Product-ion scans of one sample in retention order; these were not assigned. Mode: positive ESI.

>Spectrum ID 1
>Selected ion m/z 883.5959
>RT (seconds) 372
m/z, INTENSITY
193.1590, 14
233.1105, 21
241.1020, 14
247.0886, 17
275.1971, 16
323.1517, 15
367.1967, 21
435.3346, 15
449.3015, 22
463.3358, 17
489.3022, 24
561.3595, 14
579.3129, 15
587.3526, 16
754.4390, 14
808.3836, 18
867.5554, 14
879.5853, 21
881.3898, 15
881.5239, 37
881.5690, 28
883.5956, 999

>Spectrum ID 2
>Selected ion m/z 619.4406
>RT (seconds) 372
m/z, INTENSITY
125.0963, 13
127.0382, 16
148.0856, 13
155.0674, 18
213.1633, 19
223.1556, 17
282.7987, 13
283.1967, 13
291.1679, 15
319.2246, 39
320.2243, 14
347.2233, 12
429.3055, 12
431.2853, 14
435.3235, 18
439.2705, 13
616.0634, 16
616.3595, 15
617.2732, 15
617.3682, 33
617.4108, 31
619.4399, 999

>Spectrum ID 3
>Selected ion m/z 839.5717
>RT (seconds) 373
m/z, INTENSITY
109.0666, 7
125.0971, 9
137.1375, 7
153.8762, 7
170.1225, 11
177.1371, 7
181.0831, 7
187.1104, 8
193.1590, 12
227.1267, 9
333.2093, 9
350.2349, 10
353.2221, 13
403.2496, 8
491.3069, 7
511.3415, 8
567.3212, 9
605.3702, 8
683.4374, 7
835.5104, 7
837.5266, 12
839.5693, 999

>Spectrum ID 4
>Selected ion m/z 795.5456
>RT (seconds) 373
m/z, INTENSITY
107.0849, 7
109.0998, 6
183.0929, 6
187.0805, 6
207.1101, 6
233.1561, 7
244.1406, 6
265.1964, 8
299.1740, 6
431.2744, 6
463.2418, 6
481.2689, 7
519.3315, 6
604.3871, 6
613.3123, 6
708.4838, 6
721.5963, 6
745.4243, 6
776.4966, 6
791.5262, 7
793.4775, 11
795.5450, 999

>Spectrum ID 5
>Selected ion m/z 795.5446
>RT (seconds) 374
m/z, INTENSITY
173.1277, 6
207.1630, 5
227.1186, 5
333.1958, 5
409.2210, 6
573.3328, 5
595.3438, 5
599.3243, 6
791.5056, 10
792.4310, 6
792.4835, 6
793.4548, 8
795.5445, 999

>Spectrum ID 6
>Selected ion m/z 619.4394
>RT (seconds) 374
m/z, INTENSITY
105.0717, 14
111.0336, 9
121.1178, 9
175.1465, 10
215.1315, 11
249.1119, 12
319.2225, 21
321.2379, 22
365.1407, 12
371.1585, 13
395.2985, 11
400.3793, 9
419.2465, 16
439.2880, 9
529.3485, 11
557.3475, 9
567.8372, 10
601.3669, 10
603.3696, 14
616.3778, 12
617.3837, 25
619.4395, 999

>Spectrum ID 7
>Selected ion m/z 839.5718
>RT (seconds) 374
m/z, INTENSITY
121.1002, 15
125.0934, 21
128.8442, 12
151.0817, 13
161.0647, 12
171.0995, 14
177.1231, 19
305.1294, 13
360.0375, 13
405.2534, 13
511.3502, 14
519.3270, 12
541.3089, 12
547.3837, 12
568.3091, 14
680.4718, 12
835.4961, 15
836.5178, 19
836.8476, 12
837.4237, 13
837.5134, 20
839.5690, 999

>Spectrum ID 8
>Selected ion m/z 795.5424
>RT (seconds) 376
m/z, INTENSITY
114.0947, 14
161.0961, 12
163.1481, 13
184.0729, 11
227.1326, 13
267.1955, 13
318.1740, 9
331.1960, 15
385.2571, 12
415.2523, 11
432.2885, 11
433.3476, 11
483.2315, 13
609.3677, 9
638.3669, 10
776.5485, 11
790.8830, 11
792.4603, 10
792.5308, 11
793.4846, 26
793.4993, 31
795.5432, 999

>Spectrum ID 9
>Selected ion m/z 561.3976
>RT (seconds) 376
m/z, INTENSITY
111.0859, 47
127.1074, 47
151.0742, 52
171.1028, 59
181.1496, 52
185.0998, 52
211.1556, 48
227.1299, 57
251.1223, 85
255.1421, 48
277.1803, 55
319.2186, 64
321.2333, 146
322.2412, 49
375.2453, 88
396.8453, 49
430.2197, 54
547.3627, 82
558.3635, 50
559.3162, 75
559.3658, 66
561.3972, 999

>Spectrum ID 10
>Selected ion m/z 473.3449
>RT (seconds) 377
m/z, INTENSITY
93.0680, 10
107.0852, 18
119.0864, 12
121.0973, 17
128.9795, 10
131.0858, 12
157.1071, 10
161.0970, 16
173.0929, 16
178.0822, 10
189.9770, 10
190.1333, 10
198.1037, 11
205.0600, 13
228.1425, 13
243.2212, 11
291.3455, 12
343.1365, 12
343.2311, 10
423.8055, 11
453.3635, 11
473.3452, 999

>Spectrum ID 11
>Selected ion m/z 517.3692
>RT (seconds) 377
m/z, INTENSITY
91.0551, 43
123.0798, 46
153.0924, 42
163.0796, 40
166.0872, 71
173.1320, 46
209.1263, 64
213.0816, 43
227.1311, 57
254.1363, 45
256.1246, 41
317.1382, 46
321.1703, 42
370.2239, 46
379.2467, 44
387.1603, 41
467.7671, 43
482.3162, 47
502.3601, 46
514.3644, 43
515.3691, 121
517.3710, 999

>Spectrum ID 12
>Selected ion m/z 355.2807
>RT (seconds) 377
m/z, INTENSITY
91.0529, 118
94.0721, 104
102.0474, 81
107.0509, 81
117.0727, 86
123.0048, 99
135.0498, 95
139.1171, 115
161.1124, 113
201.8718, 104
206.9780, 93
209.0532, 88
213.0367, 86
227.2154, 99
233.2255, 95
242.1123, 84
243.8884, 102
251.1873, 84
261.0393, 93
283.1326, 104
353.2606, 127
355.2820, 999

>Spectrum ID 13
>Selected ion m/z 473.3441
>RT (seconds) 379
m/z, INTENSITY
96.0906, 51
105.0696, 52
107.0856, 51
133.1071, 47
142.0644, 51
157.1043, 81
163.1177, 61
167.0652, 49
187.0802, 53
189.1311, 59
203.0915, 54
215.1768, 47
222.1514, 54
225.2265, 54
245.1946, 52
257.1856, 54
268.1099, 47
294.1048, 56
343.1624, 49
387.2466, 67
471.3456, 47
473.3456, 999

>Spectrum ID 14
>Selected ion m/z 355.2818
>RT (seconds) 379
m/z, INTENSITY
115.0526, 93
147.1118, 97
148.9020, 132
165.0941, 113
167.0857, 102
174.1215, 89
177.1627, 87
179.1161, 74
187.0260, 97
187.0748, 113
195.0759, 95
195.1148, 102
219.2151, 89
237.1748, 85
265.1745, 100
272.0969, 78
295.1561, 80
297.0723, 97
302.1077, 78
309.1507, 82
327.2177, 80
355.2831, 999

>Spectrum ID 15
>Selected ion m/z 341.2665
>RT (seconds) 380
m/z, INTENSITY
89.0211, 53
104.0540, 54
105.0330, 226
105.0646, 53
115.0121, 75
123.0380, 53
141.8228, 54
151.0059, 78
155.0053, 59
157.0944, 50
159.0069, 78
163.0825, 72
185.1406, 65
218.8532, 48
233.0739, 48
243.1346, 59
251.0552, 47
269.0877, 79
282.1066, 48
330.2897, 56
337.2064, 78
341.2667, 999

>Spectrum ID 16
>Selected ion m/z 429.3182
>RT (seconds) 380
m/z, INTENSITY
105.0157, 85
110.9770, 96
137.0609, 92
173.1378, 99
181.0749, 114
196.0771, 128
197.0501, 82
235.2038, 85
241.1543, 94
259.9548, 80
269.2312, 85
287.0848, 80
295.2177, 87
320.1771, 87
322.2298, 101
324.2570, 87
363.3010, 90
382.3242, 89
388.0611, 85
393.3477, 101
395.2549, 92
429.3165, 999

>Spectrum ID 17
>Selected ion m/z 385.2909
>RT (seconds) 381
m/z, INTENSITY
85.9686, 139
88.8673, 139
94.9808, 148
111.0943, 136
145.0975, 127
161.0599, 133
165.0868, 139
175.0647, 127
205.0885, 151
210.0447, 133
217.0125, 127
219.1356, 180
225.0206, 130
227.0686, 127
252.1116, 139
283.2665, 127
297.1682, 194
300.2234, 125
306.1859, 148
321.1169, 127
369.3789, 168
385.2930, 999

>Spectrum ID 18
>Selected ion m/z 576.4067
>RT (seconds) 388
m/z, INTENSITY
58.0258, 33
108.0864, 31
121.1221, 30
191.1043, 34
215.1069, 31
217.0947, 32
222.1190, 31
267.1604, 33
290.1930, 30
319.2196, 45
320.1879, 31
355.1604, 30
420.6924, 34
435.2878, 31
475.3243, 31
502.3384, 34
516.3220, 45
517.3753, 31
561.3751, 37
573.3534, 34
573.3913, 47
576.4137, 999

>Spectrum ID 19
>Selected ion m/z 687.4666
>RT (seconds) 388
m/z, INTENSITY
97.0981, 432
125.1013, 549
171.1024, 999
191.1047, 369
227.1259, 959
228.1346, 391
321.2419, 347
355.2149, 360
375.2586, 320
410.2635, 387
429.1805, 378
473.2447, 400
481.3381, 320
495.3299, 405
497.2989, 351
658.4290, 441
669.4606, 338
683.4359, 360
684.4504, 342
684.4905, 594
685.3461, 369
685.4136, 702

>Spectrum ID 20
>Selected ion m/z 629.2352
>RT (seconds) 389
m/z, INTENSITY
105.0341, 168
105.0675, 140
119.0902, 126
144.0923, 128
157.1007, 138
161.0949, 128
167.1372, 134
195.0982, 153
261.1105, 385
291.1575, 140
305.1672, 130
317.1712, 140
318.1765, 151
342.2166, 145
379.2762, 136
409.1265, 281
410.1260, 274
513.3718, 147
529.4125, 128
627.3528, 295
627.4015, 214
629.2321, 999

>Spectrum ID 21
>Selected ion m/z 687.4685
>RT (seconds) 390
m/z, INTENSITY
125.0923, 256
145.0977, 177
211.0880, 172
227.1279, 252
255.2314, 168
275.1610, 159
291.1931, 146
299.1909, 153
351.2102, 144
397.2181, 248
403.2445, 181
415.2383, 203
417.2236, 183
419.2456, 139
419.2890, 183
496.3436, 157
497.3032, 155
529.3472, 144
545.3294, 197
684.4327, 219
684.4698, 161
685.4177, 999

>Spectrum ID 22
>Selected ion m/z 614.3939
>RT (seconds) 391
m/z, INTENSITY
137.1263, 61
208.1043, 54
217.0891, 50
232.1280, 56
249.1168, 55
286.1560, 51
311.2511, 78
325.1967, 121
337.2215, 55
365.1355, 66
369.3185, 53
407.2936, 53
438.3470, 50
457.7798, 56
480.2408, 51
494.3265, 77
567.4966, 53
599.4078, 70
611.3000, 52
611.3826, 116
612.3891, 123
614.3934, 999

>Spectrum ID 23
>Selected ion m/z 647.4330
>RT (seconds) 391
m/z, INTENSITY
121.1018, 164
123.0897, 126
149.0608, 185
165.0956, 126
179.1404, 138
184.0756, 124
213.1227, 130
267.1637, 128
353.1885, 153
392.2408, 176
403.2417, 124
404.2846, 134
439.3655, 134
463.2776, 120
491.3261, 155
531.3654, 153
535.3115, 118
559.3742, 134
614.3871, 149
645.4092, 567
645.4548, 258
647.4301, 999

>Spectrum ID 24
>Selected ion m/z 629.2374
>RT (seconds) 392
m/z, INTENSITY
105.0384, 107
109.0634, 57
147.1181, 70
148.1198, 65
163.0710, 63
184.0782, 55
261.1107, 504
262.1120, 110
275.1635, 56
317.1721, 166
335.1810, 86
335.2153, 60
339.1748, 58
388.2497, 120
389.2462, 56
409.1252, 350
410.1311, 224
507.1988, 80
508.1998, 59
592.8873, 67
627.3929, 75
629.2359, 999

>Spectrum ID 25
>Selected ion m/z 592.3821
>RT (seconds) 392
m/z, INTENSITY
125.0537, 81
127.1124, 47
161.1030, 45
216.9810, 46
263.2393, 47
279.2350, 46
293.2112, 53
311.2611, 77
317.1926, 46
339.2459, 64
405.2934, 57
419.3160, 61
443.3161, 69
541.3815, 47
545.3075, 61
551.3345, 186
552.3433, 67
575.3948, 69
587.8304, 50
589.3713, 294
590.3850, 193
592.3798, 999

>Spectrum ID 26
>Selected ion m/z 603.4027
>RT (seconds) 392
m/z, INTENSITY
159.0801, 64
163.0780, 134
163.1462, 63
165.1232, 106
174.1352, 64
227.1743, 63
249.1095, 68
249.1513, 64
250.1076, 77
255.1655, 65
282.3312, 65
283.1505, 64
305.1306, 82
307.1900, 116
363.2831, 77
375.2146, 63
570.3632, 82
570.8741, 124
600.3568, 71
601.3760, 112
601.4805, 68
603.4066, 999

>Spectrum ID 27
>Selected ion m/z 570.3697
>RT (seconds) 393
m/z, INTENSITY
98.0619, 28
109.0273, 24
125.0975, 41
133.0897, 33
139.0731, 26
151.1129, 34
158.1084, 24
161.1297, 25
215.1396, 24
244.9931, 25
251.1725, 26
261.1143, 33
311.2653, 27
321.2376, 51
325.1884, 26
363.2546, 28
379.3257, 28
567.3332, 62
567.3790, 72
567.7060, 32
568.3772, 78
570.3664, 999

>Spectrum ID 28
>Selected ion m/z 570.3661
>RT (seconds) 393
m/z, INTENSITY
111.0778, 39
141.0852, 26
165.0924, 35
178.1703, 31
205.0806, 37
207.1076, 30
229.1578, 27
247.0952, 26
249.1408, 26
265.2108, 34
299.2294, 34
311.2541, 34
313.1710, 26
317.1791, 34
318.2046, 26
319.2258, 35
321.2352, 41
361.2277, 34
399.2389, 30
567.3733, 102
568.3795, 64
570.3677, 999

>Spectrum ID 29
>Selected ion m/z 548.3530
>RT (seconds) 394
m/z, INTENSITY
123.0823, 32
125.0959, 37
152.1152, 24
157.0991, 24
171.1059, 38
237.2275, 29
259.8047, 27
267.1281, 35
267.1879, 39
302.2179, 27
317.1747, 29
320.2263, 24
321.2516, 34
442.3031, 29
443.7429, 24
465.9382, 27
509.3098, 29
524.3334, 25
545.3478, 172
546.2842, 26
546.3563, 171
548.3544, 999

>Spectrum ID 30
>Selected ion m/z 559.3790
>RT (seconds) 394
m/z, INTENSITY
149.0626, 54
166.0929, 56
177.0890, 62
185.0815, 58
193.1205, 63
213.1200, 52
249.1541, 53
261.1119, 76
262.1111, 89
291.1919, 74
311.2540, 143
318.2841, 54
339.2899, 54
373.2116, 55
374.3188, 58
435.4047, 54
494.3180, 62
526.3513, 92
556.3234, 52
557.3151, 65
557.3620, 102
559.3806, 999

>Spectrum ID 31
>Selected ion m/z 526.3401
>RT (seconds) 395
m/z, INTENSITY
82.9933, 19
95.0486, 17
125.0943, 19
137.1331, 19
145.0648, 21
158.0853, 17
175.1462, 19
191.1079, 20
209.1178, 25
283.3434, 23
299.1218, 25
313.6914, 18
356.2888, 29
367.2592, 17
431.3029, 23
451.3055, 26
493.3298, 20
511.3335, 23
518.3657, 18
523.3651, 21
524.3544, 32
526.3389, 999

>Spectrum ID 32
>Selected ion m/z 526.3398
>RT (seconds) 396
m/z, INTENSITY
109.0622, 38
121.0673, 24
121.0994, 28
125.0945, 42
127.0739, 23
144.0742, 24
150.1372, 24
166.0873, 24
179.1027, 28
209.1217, 53
231.0956, 29
263.1545, 30
289.1402, 28
337.2379, 25
337.2939, 31
385.3588, 24
431.3054, 25
485.3519, 25
523.3121, 35
523.3424, 36
524.3613, 47
526.3391, 999

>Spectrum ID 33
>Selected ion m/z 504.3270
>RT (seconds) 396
m/z, INTENSITY
137.0585, 19
155.1018, 21
201.1549, 24
217.1912, 26
233.1116, 52
243.1152, 20
266.1728, 24
270.0605, 18
293.2051, 47
295.2175, 19
307.2063, 23
333.2260, 35
389.8964, 21
421.3693, 20
482.6658, 18
487.3323, 23
499.4185, 22
500.7126, 20
501.3312, 26
501.3740, 43
502.3485, 35
504.3265, 999

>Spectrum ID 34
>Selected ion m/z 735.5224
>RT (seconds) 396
m/z, INTENSITY
109.0685, 44
111.0796, 42
121.1023, 63
189.1065, 34
197.0779, 38
203.1595, 35
249.1012, 40
394.2235, 40
402.2472, 37
427.2554, 33
436.2919, 38
438.2546, 35
494.3035, 34
547.3691, 65
549.9683, 34
579.3187, 41
579.3809, 34
713.9766, 37
717.4529, 56
732.4700, 65
733.4650, 145
735.5206, 999

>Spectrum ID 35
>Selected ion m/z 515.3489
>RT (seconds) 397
m/z, INTENSITY
128.0171, 105
128.1161, 100
133.0895, 93
137.0581, 103
163.1253, 98
177.1150, 172
183.0953, 136
199.1070, 96
209.1580, 95
219.0326, 93
305.2110, 96
311.2251, 115
371.2590, 105
397.2711, 234
455.3144, 242
457.3211, 115
475.3521, 100
495.3381, 98
497.3431, 129
498.3836, 120
512.3124, 112
513.3521, 999

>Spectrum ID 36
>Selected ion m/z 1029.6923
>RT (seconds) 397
m/z, INTENSITY
57.9364, 197
111.0817, 195
199.1743, 186
235.1854, 186
236.1286, 180
261.1455, 215
262.1523, 192
319.2347, 189
383.2927, 250
417.2404, 227
417.2810, 192
481.3168, 256
517.3295, 242
533.3378, 206
535.3287, 189
547.3576, 177
665.3861, 180
717.4825, 230
721.4135, 224
1027.5532, 177
1027.6481, 212
1029.6805, 999

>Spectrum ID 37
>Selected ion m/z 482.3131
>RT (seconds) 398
m/z, INTENSITY
63.0579, 27
109.0995, 25
145.1075, 28
151.1078, 39
173.1337, 29
201.1698, 27
202.1829, 29
207.1298, 28
219.1778, 31
241.1603, 28
286.2396, 35
292.2016, 28
293.2256, 31
363.2591, 37
437.2271, 32
442.7747, 27
445.3140, 29
468.3457, 26
479.3013, 48
479.3423, 55
480.3225, 44
482.3130, 999

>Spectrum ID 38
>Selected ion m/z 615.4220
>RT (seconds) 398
m/z, INTENSITY
95.0855, 89
98.9774, 105
147.1166, 134
159.1187, 105
163.1431, 92
203.0943, 87
203.1437, 89
215.1301, 147
223.1632, 94
239.1296, 89
293.2108, 90
305.1778, 107
317.1754, 110
318.2194, 90
365.1302, 95
401.2258, 145
501.3321, 97
612.3843, 119
613.3861, 197
613.3984, 144
613.4179, 170
615.4182, 999

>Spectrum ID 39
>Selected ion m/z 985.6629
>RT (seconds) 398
m/z, INTENSITY
125.0594, 139
131.0907, 138
181.0829, 113
215.1389, 113
237.1136, 109
267.1210, 129
291.1997, 109
299.1151, 107
317.1738, 104
389.2331, 107
505.3528, 129
509.3675, 109
523.3323, 107
543.3618, 139
557.2955, 138
569.3250, 127
581.3717, 111
607.3818, 109
653.4070, 120
981.6042, 188
983.5835, 152
985.6559, 999

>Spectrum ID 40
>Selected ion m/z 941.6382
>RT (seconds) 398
m/z, INTENSITY
165.1226, 23
193.0804, 28
333.2088, 24
383.2753, 22
435.2293, 22
443.2997, 29
457.3026, 22
465.3074, 21
494.3124, 40
513.3359, 33
530.2957, 25
536.4241, 21
547.3618, 41
615.4102, 24
721.4296, 30
928.4764, 22
938.5362, 22
938.5857, 43
939.5779, 43
939.5873, 32
939.6803, 24
941.6412, 999

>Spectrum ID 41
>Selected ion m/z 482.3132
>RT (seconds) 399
m/z, INTENSITY
119.0878, 27
133.1018, 35
151.1139, 62
183.1263, 31
199.1518, 27
200.9321, 30
211.0892, 28
215.1096, 27
217.1560, 28
218.1652, 29
316.2465, 28
353.2923, 28
358.2056, 32
367.1960, 28
377.3245, 28
397.2971, 44
438.2253, 35
439.3145, 47
465.3317, 34
479.3246, 51
480.3336, 38
482.3134, 999

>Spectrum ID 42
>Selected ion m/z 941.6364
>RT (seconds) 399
m/z, INTENSITY
95.0466, 71
149.0957, 82
178.0981, 49
185.0972, 66
191.1161, 62
213.0700, 49
221.1195, 49
310.9293, 55
361.1999, 53
427.2083, 67
437.3016, 58
487.3383, 80
495.3413, 52
505.2523, 64
525.3021, 65
601.3879, 54
630.3886, 56
631.4049, 54
938.5742, 63
939.5630, 126
939.6093, 87
941.6341, 999

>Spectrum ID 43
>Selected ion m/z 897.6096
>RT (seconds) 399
m/z, INTENSITY
133.0697, 15
163.1100, 19
243.1375, 15
251.0959, 16
279.2280, 18
321.2023, 17
335.1752, 17
395.2822, 15
401.3104, 15
427.2052, 20
485.2931, 15
525.3310, 19
563.3417, 25
585.3665, 17
597.3181, 15
663.4791, 16
670.2574, 15
852.5648, 19
894.5703, 21
895.5321, 22
895.5789, 37
897.6105, 999

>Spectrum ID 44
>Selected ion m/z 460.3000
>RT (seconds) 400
m/z, INTENSITY
134.1155, 17
137.1236, 17
143.0876, 16
144.0779, 16
146.1005, 15
164.1300, 18
177.1123, 15
199.1350, 17
201.1125, 18
208.0981, 15
229.2311, 15
243.1344, 19
257.1663, 16
266.1953, 17
303.1960, 20
325.2313, 20
331.1798, 18
363.2172, 24
393.2909, 16
401.2626, 16
441.3263, 20
460.3005, 999

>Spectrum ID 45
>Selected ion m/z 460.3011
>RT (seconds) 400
m/z, INTENSITY
95.0855, 25
105.0675, 27
109.0685, 22
125.0956, 51
147.1215, 30
153.0939, 29
157.0807, 40
161.1376, 25
175.0780, 24
181.8222, 23
188.1057, 25
213.1092, 33
216.0937, 26
226.9848, 22
231.1183, 65
239.8005, 23
285.2466, 31
333.1835, 32
439.3170, 27
441.3179, 29
458.2956, 34
460.3008, 999

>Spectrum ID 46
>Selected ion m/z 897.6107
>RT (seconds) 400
m/z, INTENSITY
107.0881, 34
128.1116, 26
151.1114, 37
154.0635, 29
191.1053, 28
205.0659, 29
211.1327, 26
227.1275, 31
233.0740, 46
319.2810, 28
416.7249, 29
427.2212, 32
501.3163, 28
579.3743, 25
698.3857, 26
893.5841, 34
894.5560, 31
894.6260, 38
895.5135, 44
895.5543, 44
895.6014, 39
897.6096, 999

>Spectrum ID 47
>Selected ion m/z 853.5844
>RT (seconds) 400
m/z, INTENSITY
153.0941, 16
155.0697, 11
191.1026, 14
227.1286, 12
241.1586, 11
270.1815, 11
381.1780, 10
413.2654, 14
475.3059, 11
525.3282, 14
535.2988, 12
579.3406, 14
663.4221, 14
664.4277, 15
681.4310, 14
708.3823, 11
795.4537, 12
817.4906, 11
849.4298, 12
849.5751, 10
851.5320, 37
853.5826, 999

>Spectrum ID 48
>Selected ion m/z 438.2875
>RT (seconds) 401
m/z, INTENSITY
105.0320, 22
111.0399, 23
132.0967, 22
135.0499, 23
165.1278, 23
177.1680, 21
191.1823, 24
194.1189, 32
209.1332, 22
210.1111, 28
219.8987, 22
255.1597, 27
261.1456, 48
271.0779, 30
277.1156, 25
285.2414, 22
321.3095, 21
344.0656, 29
374.0025, 22
377.3016, 24
436.3151, 37
438.2869, 999

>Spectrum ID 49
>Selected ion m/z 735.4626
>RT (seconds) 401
m/z, INTENSITY
135.0776, 150
237.1094, 137
277.1785, 180
281.1855, 133
337.2210, 122
350.1898, 141
359.1762, 128
365.1377, 171
369.2606, 128
409.3123, 133
434.3131, 124
481.2821, 186
493.3336, 156
537.3021, 156
547.3590, 165
547.3745, 237
580.4106, 141
717.4553, 141
731.4515, 143
733.4713, 295
733.4824, 659
735.4666, 999

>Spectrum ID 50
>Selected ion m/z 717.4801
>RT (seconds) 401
m/z, INTENSITY
155.1564, 375
159.1146, 335
163.0746, 414
251.1591, 403
312.1650, 329
358.7443, 352
362.2568, 346
401.2277, 505
405.2921, 369
419.2036, 397
419.2352, 732
420.2420, 431
421.2143, 363
424.2548, 375
429.2638, 500
477.3292, 340
534.3653, 335
534.4020, 369
714.4402, 352
714.4786, 335
715.4352, 999
715.5352, 460

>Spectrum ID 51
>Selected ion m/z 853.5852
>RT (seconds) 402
m/z, INTENSITY
95.1069, 15
107.0840, 18
121.0632, 16
135.0800, 19
135.1170, 18
179.1072, 16
184.0719, 24
197.1395, 14
246.2203, 15
275.1991, 23
331.1866, 15
341.3013, 16
525.3166, 19
615.4438, 16
663.4102, 19
665.4348, 15
694.4267, 15
697.3818, 21
711.4025, 18
735.4538, 19
851.5476, 31
853.5855, 999

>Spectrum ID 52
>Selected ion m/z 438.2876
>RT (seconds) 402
m/z, INTENSITY
109.0250, 44
111.0847, 51
121.9727, 44
143.0759, 37
164.8698, 47
166.1285, 47
184.1409, 38
201.1636, 55
209.1151, 70
217.1625, 41
243.1719, 38
265.2168, 40
266.1924, 38
278.2273, 44
321.2384, 40
406.3738, 43
419.7303, 41
421.3429, 40
427.1818, 38
435.3073, 111
436.4418, 38
438.2891, 999

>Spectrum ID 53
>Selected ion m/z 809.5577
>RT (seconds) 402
m/z, INTENSITY
131.9117, 8
171.1123, 10
181.1017, 7
184.0728, 71
185.0774, 11
199.1408, 8
245.1366, 11
249.1338, 8
250.1707, 7
351.2587, 8
433.2723, 8
465.3388, 8
479.2385, 14
507.3394, 9
547.3582, 8
621.3503, 8
696.6503, 9
713.3823, 9
805.5798, 11
807.5042, 30
807.6454, 8
809.5590, 999

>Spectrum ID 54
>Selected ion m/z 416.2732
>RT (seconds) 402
m/z, INTENSITY
123.1240, 122
127.0695, 122
135.1077, 134
143.0878, 120
147.1172, 118
149.0550, 110
159.1148, 122
165.0972, 132
195.1010, 108
199.1549, 146
220.2215, 108
239.2343, 108
257.2336, 122
280.1196, 134
283.2635, 122
301.1858, 127
333.3126, 110
413.2454, 132
413.3220, 259
413.3667, 176
414.4104, 113
416.2737, 999

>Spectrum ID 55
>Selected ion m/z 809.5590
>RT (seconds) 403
m/z, INTENSITY
58.9732, 7
104.1047, 11
136.1194, 8
175.0040, 8
184.0722, 60
193.1192, 11
197.0832, 8
221.1205, 9
241.1785, 8
273.1636, 9
279.2086, 8
361.2451, 7
365.1333, 11
413.2983, 10
501.2715, 11
507.3369, 9
633.4039, 10
721.8510, 8
805.5409, 12
806.5353, 8
807.5218, 28
809.5584, 999

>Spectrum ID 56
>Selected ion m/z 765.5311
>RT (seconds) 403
m/z, INTENSITY
95.0853, 7
184.0713, 11
209.1118, 9
211.0994, 8
267.2669, 9
269.3254, 7
273.7687, 8
301.0955, 8
325.1998, 11
337.1949, 10
357.2087, 11
393.2218, 9
421.3171, 11
438.3107, 7
458.2975, 8
511.3953, 12
520.2912, 7
589.3160, 8
622.8866, 7
664.4080, 8
763.4860, 23
765.5316, 999

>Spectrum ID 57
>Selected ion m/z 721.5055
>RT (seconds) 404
m/z, INTENSITY
121.1042, 13
184.0742, 12
227.1220, 9
243.1153, 9
289.1684, 9
335.1795, 10
419.2431, 9
419.2498, 10
421.2742, 10
421.3152, 9
477.3277, 9
533.3351, 12
559.3650, 10
647.4109, 9
656.4994, 9
717.4741, 9
717.5062, 10
718.4448, 13
718.4832, 12
718.5202, 10
719.4445, 28
721.5043, 999

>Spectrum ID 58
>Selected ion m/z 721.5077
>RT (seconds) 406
m/z, INTENSITY
109.0602, 6
138.0145, 6
155.1131, 5
299.1736, 6
340.1779, 6
349.1932, 6
359.4452, 5
409.3133, 7
419.2495, 8
465.3329, 26
466.3413, 6
467.2859, 6
469.2266, 7
471.2376, 6
535.3587, 7
594.3402, 5
629.4308, 6
717.4435, 6
718.4536, 6
719.4385, 17
719.4469, 21
721.5084, 999

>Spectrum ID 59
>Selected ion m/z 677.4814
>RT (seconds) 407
m/z, INTENSITY
111.0396, 7
193.1219, 6
223.0973, 7
243.1235, 6
261.1458, 5
317.1743, 7
349.2706, 9
353.2406, 6
353.2635, 6
364.2533, 5
365.1343, 6
674.4488, 8
675.4255, 15
677.4817, 999

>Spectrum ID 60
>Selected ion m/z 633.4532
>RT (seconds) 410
m/z, INTENSITY
131.0881, 19
147.1211, 18
153.1414, 20
175.0565, 18
267.1518, 22
309.2153, 19
315.1529, 46
317.1697, 20
333.1634, 50
334.1659, 22
335.1710, 26
335.1904, 18
442.3386, 26
447.3042, 18
516.3882, 19
518.0208, 20
615.3881, 30
625.9221, 21
630.4098, 18
630.4483, 18
631.4198, 128
633.4530, 999

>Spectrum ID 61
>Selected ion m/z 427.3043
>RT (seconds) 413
m/z, INTENSITY
126.9731, 88
173.1364, 96
175.1490, 94
176.0028, 99
181.1257, 82
185.1298, 163
189.0127, 135
189.1535, 84
209.1371, 86
211.1530, 101
225.1670, 82
241.1172, 101
269.2084, 97
292.2490, 84
295.1870, 88
297.6863, 120
302.1355, 94
313.2270, 94
314.8374, 92
369.3201, 92
425.2876, 934
427.3002, 999

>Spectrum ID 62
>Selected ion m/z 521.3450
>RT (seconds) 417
m/z, INTENSITY
95.0001, 149
96.0886, 140
119.0866, 213
129.0654, 152
135.0452, 132
156.0890, 149
163.0695, 138
176.1583, 188
185.1108, 129
188.8358, 146
196.9886, 152
201.1662, 135
211.0893, 140
221.1152, 140
223.1810, 143
356.3489, 129
396.1724, 143
463.3137, 163
483.3191, 146
483.3825, 213
519.3629, 354
521.3434, 999

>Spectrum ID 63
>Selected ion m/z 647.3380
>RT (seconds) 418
m/z, INTENSITY
114.0289, 47
142.9370, 79
163.0847, 49
237.0758, 62
239.0918, 47
304.1642, 52
333.1688, 56
336.1444, 63
363.2098, 54
365.1375, 53
373.2413, 47
387.2896, 52
447.2646, 60
463.3423, 68
484.3733, 52
527.3820, 165
528.3931, 60
543.3780, 67
609.3730, 47
645.3783, 75
645.4249, 175
647.3394, 999

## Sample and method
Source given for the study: Homo sapiens
Acquired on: maXis
Preparation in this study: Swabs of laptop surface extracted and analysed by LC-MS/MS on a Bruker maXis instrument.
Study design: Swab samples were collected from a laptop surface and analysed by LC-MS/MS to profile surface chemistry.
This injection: setting: laptop surface; material: laptop surface swab
Title: laptop v3
